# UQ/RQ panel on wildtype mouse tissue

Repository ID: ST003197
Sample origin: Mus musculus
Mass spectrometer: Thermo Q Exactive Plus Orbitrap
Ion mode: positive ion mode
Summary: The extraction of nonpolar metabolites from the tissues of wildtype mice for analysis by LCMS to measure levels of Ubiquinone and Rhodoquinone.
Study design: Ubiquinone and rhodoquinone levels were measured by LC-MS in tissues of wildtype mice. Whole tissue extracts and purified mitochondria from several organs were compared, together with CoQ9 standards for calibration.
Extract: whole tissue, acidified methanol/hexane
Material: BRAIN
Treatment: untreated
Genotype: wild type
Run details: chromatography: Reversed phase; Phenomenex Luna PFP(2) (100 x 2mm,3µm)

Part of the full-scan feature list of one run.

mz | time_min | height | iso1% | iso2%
787.606 | 9.71 | 8.0e5 | - | -
778.578 | 9.71 | 6.2e5 | 44 | -
788.633 | 9.71 | 3.4e5 | - | -
778.009 | 9.71 | 1.4e5 | 46 | -
764.235 | 9.71 | 1.1e5 | - | -
810.601 | 9.71 | 3.5e6 | 47 | -
796.587 | 9.71 | 2.9e6 | 50 | 17
806.571 | 9.71 | 2.5e6 | 53 | -
754.575 | 9.71 | 9.5e5 | 46 | -
859.430 | 9.71 | 3.5e5 | - | -
792.979 | 9.71 | 3.3e5 | - | -
794.575 | 9.71 | 2.1e5 | - | -
789.040 | 9.71 | 2.0e5 | 74 | -
902.513 | 9.71 | 2.0e5 | 46 | -
809.001 | 9.71 | 1.6e5 | - | -
760.876 | 9.71 | 1.2e5 | - | -
764.814 | 9.71 | 1.1e5 | - | -
817.566 | 9.71 | 1.1e5 | - | -
913.514 | 9.71 | 9.7e4 | - | -
791.016 | 9.71 | 3.7e5 | 59 | -
785.619 | 9.71 | 2.3e5 | - | -
742.577 | 9.71 | 1.3e5 | 47 | -
816.024 | 9.71 | 1.2e5 | - | -
705.562 | 9.71 | 9.0e4 | - | -
782.570 | 9.71 | 5.7e6 | 47 | -
728.561 | 9.71 | 2.4e6 | 45 | -
730.574 | 9.71 | 1.3e6 | - | -
821.438 | 9.71 | 1.3e6 | 61 | 23
752.560 | 9.71 | 1.2e6 | 47 | -
776.559 | 9.71 | 1.0e6 | 46 | -
702.544 | 9.71 | 9.5e5 | 45 | 27
756.586 | 9.71 | 7.6e5 | 44 | -
812.628 | 9.71 | 5.5e5 | - | -
774.609 | 9.71 | 4.8e5 | - | -
744.570 | 9.71 | 3.0e5 | 47 | -
716.559 | 9.71 | 2.9e5 | 44 | -
862.504 | 9.71 | 2.6e5 | - | -
805.598 | 9.71 | 2.3e5 | - | -
784.002 | 9.71 | 1.8e5 | 62 | -
775.600 | 9.71 | 1.8e5 | - | -
